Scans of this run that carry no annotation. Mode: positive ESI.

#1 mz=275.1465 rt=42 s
275.1462(100)
80.9485(80)
98.9195(49)
96.9223(39)
85.0291(24)
218.0401(13)
90.9773(8)
160.0346(5)
100.9176(3)
159.0803(3)
82.9457(3)
144.1024(3)
200.0852(3)
206.8941(3)
60.0817(2)
176.0653(2)
215.0036(2)
87.9775(2)
62.9825(2)
216.9222(2)
99.0446(2)
217.0556(2)

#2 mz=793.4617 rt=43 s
112.8960(100)
96.9223(83)
114.8933(45)
98.9196(28)
272.7958(21)
80.9487(19)
270.7983(13)
578.5585(12)
580.5610(12)
274.7924(8)
256.8210(6)
420.6582(6)
524.6009(6)
388.7118(5)
582.5587(5)
254.8244(5)
622.5458(5)
562.5867(5)
214.8356(5)
82.9458(5)
526.5978(5)
290.7678(4)

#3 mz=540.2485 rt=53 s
495.1910(100)
195.0418(43)
83.0498(33)
439.1283(28)
181.0260(26)
496.1949(16)
313.1200(15)
369.1823(14)
540.2483(10)
127.0156(9)
189.0311(6)
227.0469(6)
165.0312(5)
283.1103(5)
179.0460(4)
113.0000(4)
440.1319(4)
147.1167(3)
184.0738(3)
370.1847(3)
57.0709(3)
55.0550(2)

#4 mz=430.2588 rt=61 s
133.0650(100)
251.1278(30)
59.0612(12)
134.0684(6)
88.1127(4)
189.0311(4)
119.0860(3)
83.0498(3)
252.1307(3)
245.0941(3)

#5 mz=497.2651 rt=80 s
184.0734(100)
233.0921(21)
86.0971(18)
125.0001(10)
185.0770(8)
59.0612(5)
292.1054(4)
60.0816(4)
104.1075(3)
71.0863(2)

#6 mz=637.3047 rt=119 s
184.0734(100)
637.3052(86)
581.2429(79)
337.0236(66)
525.1816(44)
83.0498(34)
393.0856(32)
147.1169(28)
57.0707(26)
86.0970(17)
469.1192(17)
59.0612(16)
582.2419(12)
239.0480(10)
125.0003(10)
526.1826(8)
227.0468(7)
175.0154(6)
60.0814(3)
88.1126(3)
159.0811(3)
161.1328(3)

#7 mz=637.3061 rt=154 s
637.3056(100)
337.0235(32)
184.0734(28)
393.0858(25)
83.0498(19)
147.1168(19)
59.0613(19)
57.0707(18)
581.2441(16)
525.1800(9)
449.1512(5)
260.9929(3)
413.0576(2)
125.0000(2)
185.0777(2)
86.0969(2)
91.0550(2)
239.0482(2)
175.0160(2)
157.8437(2)
251.0460(2)
161.1334(2)

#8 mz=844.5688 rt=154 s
184.0735(100)
661.5002(52)
86.0970(33)
844.5663(33)
785.4950(14)
662.5039(12)
125.0001(11)
185.0770(6)
146.9822(5)
71.0737(4)
60.0815(4)
59.0612(4)
786.4930(2)
104.1074(2)

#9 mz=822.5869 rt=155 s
184.0735(100)
86.0971(18)
822.5859(11)
125.0001(10)
60.0816(3)
185.0769(3)

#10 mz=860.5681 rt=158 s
184.0735(100)
86.0971(48)
146.9818(33)
677.4785(25)
801.4805(15)
589.4047(12)
124.9997(10)
337.2357(6)
185.0768(5)
71.0736(5)
678.4807(3)
329.1140(3)
245.0196(3)
802.4794(3)
659.4844(2)
489.3554(2)
513.2589(2)
713.4019(2)
441.2347(2)
590.4073(2)
367.2828(2)

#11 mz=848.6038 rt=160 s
184.0735(100)
86.0971(20)
125.0001(10)
185.0769(5)
60.0817(3)
104.1075(3)

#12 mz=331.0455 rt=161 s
331.0451(100)
287.0553(82)
225.0546(47)
243.0652(39)
56.9656(37)
305.0659(25)
269.0455(22)
199.0759(20)
211.0685(15)
261.0762(12)
125.1076(10)
181.0651(10)
164.0233(8)
201.0545(8)
142.0179(7)
251.0340(6)
213.0551(6)
144.0334(6)
183.0443(6)
172.0279(6)
231.0658(6)
200.0231(6)

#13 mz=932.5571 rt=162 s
184.0736(100)
86.0971(19)
932.5536(14)
125.0002(12)
185.0770(4)
104.1073(2)

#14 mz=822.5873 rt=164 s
184.0735(100)
86.0971(16)
822.5854(13)
125.0001(10)
185.0773(4)
60.0817(3)
704.4868(2)

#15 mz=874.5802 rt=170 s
184.0735(100)
86.0971(21)
125.0002(11)
185.0774(6)
874.5720(5)
104.1075(3)
856.5538(2)

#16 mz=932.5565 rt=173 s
184.0735(100)
86.0971(21)
125.0001(12)
932.5568(12)
185.0762(4)
104.1072(3)

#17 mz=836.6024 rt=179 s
184.0735(100)
86.0971(24)
653.4745(11)
125.0001(10)
60.0816(4)
654.4807(4)
185.0770(3)
777.4661(3)
146.9819(3)
104.1075(3)
818.5952(2)
71.0738(2)

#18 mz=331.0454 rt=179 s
331.0448(100)
287.0553(81)
225.0545(52)
243.0654(47)
56.9656(37)
269.0445(31)
305.0654(26)
211.0691(23)
199.0758(21)
164.0230(13)
261.0760(12)
125.1076(12)
181.0650(11)
272.0626(8)
144.0329(8)
146.0124(7)
251.0334(5)
217.0868(4)
59.0611(4)
72.9603(4)
112.0074(4)
172.0284(4)

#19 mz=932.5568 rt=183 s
184.0735(100)
86.0971(19)
932.5474(12)
125.0001(10)
185.0769(5)

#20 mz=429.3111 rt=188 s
390.3342(100)
391.3374(62)
429.3117(20)
392.3409(19)
376.3185(8)
377.3221(5)
393.3422(3)
85.0655(2)
338.3409(2)
69.0706(2)

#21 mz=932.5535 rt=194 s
184.0735(100)
86.0971(19)
932.5483(11)
125.0002(10)
185.0768(3)
796.4854(3)
71.0734(2)

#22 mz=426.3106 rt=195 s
390.3343(100)
426.3114(36)
391.3376(20)
376.3178(7)

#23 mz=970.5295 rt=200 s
184.0735(100)
86.0971(21)
970.5289(16)
125.0001(13)
185.0772(5)
71.0737(2)
104.1076(2)

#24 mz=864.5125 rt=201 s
184.0735(100)
86.0971(21)
125.0001(9)
185.0770(5)
60.0816(3)

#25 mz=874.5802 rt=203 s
184.0735(100)
86.0971(22)
125.0002(10)
874.5719(6)
185.0773(5)
104.1076(2)

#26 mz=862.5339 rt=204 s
184.0735(100)
86.0971(23)
862.5236(22)
643.4911(11)
125.0001(9)
185.0769(5)
679.4841(4)
146.9819(4)
803.4648(4)
60.0816(3)
644.4954(3)

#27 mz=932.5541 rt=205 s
184.0735(100)
86.0971(20)
125.0001(11)
932.5489(10)
742.4412(4)
185.0770(4)
896.5859(2)

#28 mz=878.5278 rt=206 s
184.0735(100)
86.0971(24)
878.5289(17)
125.0001(9)
185.0773(6)
695.4709(5)
146.9822(3)
819.4590(3)
104.1077(3)
659.4786(3)
71.0737(3)

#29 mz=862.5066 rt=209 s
184.0734(100)
86.0971(22)
125.0001(10)
643.4907(8)
185.0768(4)
60.0816(3)
146.9817(3)
803.4622(3)
679.4869(2)

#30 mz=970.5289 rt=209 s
184.0734(100)
86.0971(21)
970.5291(20)
125.0001(14)
185.0770(6)
71.0737(3)
98.9846(2)
104.1074(2)

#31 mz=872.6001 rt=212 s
184.0735(100)
86.0971(23)
689.5332(15)
872.5987(13)
125.0002(9)
185.0773(5)
690.5339(5)
813.5314(4)
814.5449(3)

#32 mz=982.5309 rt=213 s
184.0735(100)
86.0971(20)
125.0001(13)
982.5196(9)
185.0773(5)
914.5269(5)
946.5444(4)
71.0738(2)

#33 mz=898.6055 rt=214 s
184.0735(100)
86.0971(18)
840.5540(11)
125.0001(10)
185.0769(5)
841.5547(3)
104.1075(2)
71.0737(2)

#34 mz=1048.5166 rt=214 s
184.0734(100)
1048.5162(23)
86.0970(21)
125.0001(14)
185.0771(5)
98.9846(3)

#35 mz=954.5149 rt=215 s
184.0735(100)
86.0971(21)
954.5163(15)
125.0001(12)
185.0772(4)
104.1074(2)

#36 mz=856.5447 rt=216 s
184.0734(100)
86.0971(17)
856.5493(10)
125.0001(8)
185.0769(4)
780.5516(3)
60.0816(3)

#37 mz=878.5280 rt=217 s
184.0734(100)
86.0971(25)
878.5286(17)
125.0001(11)
185.0773(6)
146.9818(5)
819.4546(4)
695.4722(4)
104.1075(3)
71.0736(2)
659.4790(2)

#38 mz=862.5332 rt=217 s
184.0734(100)
86.0970(28)
862.5264(22)
219.1744(19)
643.4916(15)
125.0001(10)
146.9818(6)
185.0768(5)
644.4929(5)
803.4672(5)
220.1776(4)
679.4901(4)
60.0815(3)
71.0736(3)
220.0968(2)

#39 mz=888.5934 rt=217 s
184.0734(100)
86.0971(26)
888.5840(10)
125.0001(10)
146.9819(6)
185.0768(4)
617.4376(3)
852.5516(2)
104.1074(2)
829.4988(2)

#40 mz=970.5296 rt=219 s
184.0735(100)
86.0971(19)
970.5294(19)
125.0001(12)
185.0770(6)
98.9843(2)
104.1071(2)

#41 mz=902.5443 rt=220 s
184.0735(100)
86.0971(18)
902.5410(11)
125.0001(11)
185.0770(6)
843.5574(2)
104.1076(2)
71.0738(2)

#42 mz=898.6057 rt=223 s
184.0735(100)
86.0971(17)
840.5522(14)
125.0001(9)
841.5541(5)
185.0772(3)
104.1074(2)

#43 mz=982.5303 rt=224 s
184.0735(100)
86.0971(22)
125.0001(13)
982.5258(11)
185.0772(6)
946.5514(4)
914.5269(3)
71.0738(2)

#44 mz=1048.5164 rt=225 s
184.0735(100)
1048.5187(23)
86.0971(21)
125.0000(14)
185.0771(5)
98.9848(3)
104.1075(2)

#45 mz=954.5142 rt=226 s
184.0734(100)
86.0970(22)
954.5172(19)
125.0001(14)
185.0773(4)
71.0737(2)

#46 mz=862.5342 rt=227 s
184.0735(100)
86.0971(30)
862.5218(18)
643.4905(15)
125.0000(11)
185.0772(7)
146.9819(6)
60.0816(4)
644.4957(3)
89.0603(3)
803.4633(3)
826.5594(3)
71.0737(3)
679.4902(3)
767.4803(2)
726.4644(2)

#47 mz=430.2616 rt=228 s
358.3080(100)
430.2618(30)
359.3117(17)
394.2853(9)
85.0654(3)
338.3413(3)
59.0604(2)
184.0731(2)

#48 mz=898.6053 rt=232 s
184.0733(100)
86.0970(18)
840.5532(10)
125.0000(9)
185.0770(4)
841.5546(3)
704.4861(3)

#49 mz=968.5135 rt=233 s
184.0735(100)
86.0971(20)
968.5147(14)
125.0000(12)
185.0773(7)
932.5493(3)
71.0736(2)
104.1072(2)
98.9849(2)

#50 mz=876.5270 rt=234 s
184.0735(100)
86.0971(20)
876.5258(12)
125.0001(11)
185.0771(3)
104.1076(2)

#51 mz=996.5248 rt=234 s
184.0735(100)
86.0971(21)
996.5270(15)
125.0001(13)
185.0771(5)

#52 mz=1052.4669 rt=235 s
184.0735(100)
1052.4670(24)
86.0971(22)
125.0002(13)
185.0772(5)
98.9849(3)

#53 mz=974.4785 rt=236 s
184.0735(100)
86.0971(20)
974.4761(14)
125.0001(13)
185.0768(5)
71.0737(2)

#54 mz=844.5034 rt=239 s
184.0735(100)
86.0971(20)
125.0001(11)
844.5004(9)
185.0772(5)
60.0816(4)
104.1075(2)

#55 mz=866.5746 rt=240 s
184.0735(100)
86.0971(19)
125.0002(10)
808.5260(6)
866.5836(5)
185.0771(4)
60.0816(3)
772.5481(2)

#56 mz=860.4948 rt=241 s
184.0735(100)
86.0971(20)
125.0001(10)
860.4834(8)
185.0771(6)
60.0816(4)

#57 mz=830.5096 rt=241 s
184.0735(100)
86.0971(23)
611.4648(15)
125.0002(8)
830.5110(6)
185.0771(5)
146.9818(5)
612.4675(5)
794.5334(4)
798.5721(4)
735.4535(4)
60.0816(3)
772.5449(3)
780.5449(3)
104.1074(3)
71.0736(2)
812.5755(2)
646.5099(2)

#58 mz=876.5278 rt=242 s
184.0735(100)
86.0971(21)
876.5253(14)
125.0001(11)
185.0770(5)

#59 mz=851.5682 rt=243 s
184.0735(100)
86.0971(20)
125.0001(11)
851.5676(9)
185.0773(5)
60.0816(4)
104.1075(3)
815.5937(2)

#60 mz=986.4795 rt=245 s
184.0735(100)
86.0971(24)
125.0001(15)
986.4802(9)
185.0772(7)
950.5016(3)
71.0738(2)
914.5233(2)
104.1076(2)

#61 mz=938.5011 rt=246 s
184.0735(100)
86.0971(20)
938.5038(15)
125.0001(12)
185.0772(6)

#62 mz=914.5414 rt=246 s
184.0735(100)
86.0971(19)
914.5443(12)
125.0001(10)
185.0769(4)
104.1074(2)

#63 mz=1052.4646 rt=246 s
184.0735(100)
1052.4652(25)
86.0971(23)
125.0001(15)
185.0767(4)
98.9847(3)

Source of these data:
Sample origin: Homo sapiens
Extract: chloroform/methanol (2:1)
Material: plasma
Study: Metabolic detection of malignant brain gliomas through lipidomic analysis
